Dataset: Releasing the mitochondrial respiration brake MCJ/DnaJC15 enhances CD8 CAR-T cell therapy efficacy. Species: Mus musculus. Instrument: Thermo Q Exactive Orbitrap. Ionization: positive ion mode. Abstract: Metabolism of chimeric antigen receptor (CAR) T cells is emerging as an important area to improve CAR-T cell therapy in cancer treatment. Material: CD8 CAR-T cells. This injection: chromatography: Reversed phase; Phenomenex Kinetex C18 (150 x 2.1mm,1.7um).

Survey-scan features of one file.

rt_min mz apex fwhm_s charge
0.03 90.009 5.2e5 18 -
0.04 68.993 3.0e5 5 -
0.04 99.014 6.5e5 2 -
0.05 89.008 2.0e5 28 -
0.05 119.029 3.9e4 3 -
0.06 357.281 3.8e4 9 -
0.07 90.507 6.2e5 2 -
0.07 82.019 4.0e4 4 -
0.07 112.520 4.6e4 3 -
0.07 89.011 4.0e4 7 -
0.08 101.012 4.1e4 9 -
0.08 83.039 4.7e4 6 -
0.09 90.507 7.2e5 4 -
0.09 186.956 6.1e5 2 1
0.09 165.983 4.5e4 16 -
0.09 157.999 3.8e4 7 -
0.10 100.510 6.3e5 3 -
0.11 112.018 5.1e5 7 -
0.14 154.990 6.7e5 26 -
0.14 100.510 6.2e5 4 -
0.17 90.507 6.7e5 2 -
0.18 186.956 7.3e5 4 -
0.18 202.078 8.4e5 3 -
0.20 100.510 5.8e5 2 -
0.23 100.510 5.9e5 4 -
0.24 90.507 6.8e5 2 -
0.24 112.520 5.4e4 8 -
0.25 202.078 8.5e5 2 -
0.26 112.018 5.1e5 22 -
0.26 157.999 4.0e4 12 -
0.27 275.889 6.3e4 22 -
0.27 186.956 9.4e5 6 -
0.27 202.078 8.5e5 2 -
0.28 90.507 6.0e5 2 -
0.30 303.884 1.1e5 22 -
0.30 202.078 8.7e5 9 -
0.30 100.510 5.6e5 8 -
0.30 259.894 4.2e4 23 -
0.31 90.507 5.9e5 2 -
0.34 282.910 1.0e5 28 -
0.35 120.024 3.8e5 8 -
0.35 149.956 1.5e5 22 -
0.35 99.014 3.2e5 2 -
0.36 90.507 5.9e5 6 -
0.36 236.939 1.4e5 29 -
0.36 112.520 4.3e4 2 -
0.36 163.940 3.9e4 19 -
0.37 130.967 3.6e5 28 -
0.38 150.014 1.1e6 11 -
0.38 186.956 9.8e5 6 -
0.38 112.519 3.9e4 4 -
0.39 90.009 3.6e5 15 -
0.39 114.972 1.9e5 27 -
0.39 99.014 3.4e5 10 -
0.39 225.912 3.7e4 22 -
0.39 204.089 3.8e4 8 -
0.40 254.949 5.3e4 27 -
0.41 112.520 4.6e4 4 -
0.41 186.956 1.0e6 2 -
0.42 204.967 7.2e4 27 -
0.42 83.039 5.1e4 8 -
0.43 98.514 4.2e4 10 -
0.44 90.507 5.4e5 1 -
0.44 98.515 4.6e4 2 -
0.44 84.960 4.1e4 14 -
0.44 128.951 6.9e4 29 -
0.45 241.884 5.9e4 23 -
0.45 186.956 1.0e6 4 1
0.45 90.507 6.0e5 3 -
0.45 148.977 2.0e5 27 -
0.46 100.510 5.3e5 8 -
0.48 70.013 9.3e5 15 -
0.48 159.962 7.4e4 25 -
0.48 184.961 7.3e4 23 -
0.50 176.972 3.7e5 26 -
0.53 90.507 6.1e5 4 -
0.53 343.940 1.6e5 2 3
0.53 359.260 4.9e4 1 -
0.53 549.881 4.4e4 1 -
0.53 258.886 3.7e4 21 -
0.53 186.956 1.0e6 4 -
0.53 331.598 5.3e5 2 -
0.53 345.274 2.8e5 2 1
0.53 363.284 2.1e5 2 -
0.53 358.941 1.3e5 2 -
0.53 528.889 1.2e5 2 -
0.53 349.943 1.1e5 2 3
0.53 544.410 1.0e5 2 -
0.53 535.863 9.6e4 2 -
0.53 355.947 9.0e4 2 -
0.53 334.926 8.4e4 1 -
0.53 526.399 6.4e4 1 -
0.53 340.277 6.4e4 1 -
0.53 331.933 5.5e4 2 -
0.53 542.886 5.1e4 2 -
0.53 371.267 5.0e4 1 -
0.53 501.873 4.5e4 2 -
0.53 357.591 4.3e4 1 -
0.53 558.887 3.9e4 1 -
0.53 336.601 3.8e4 2 -
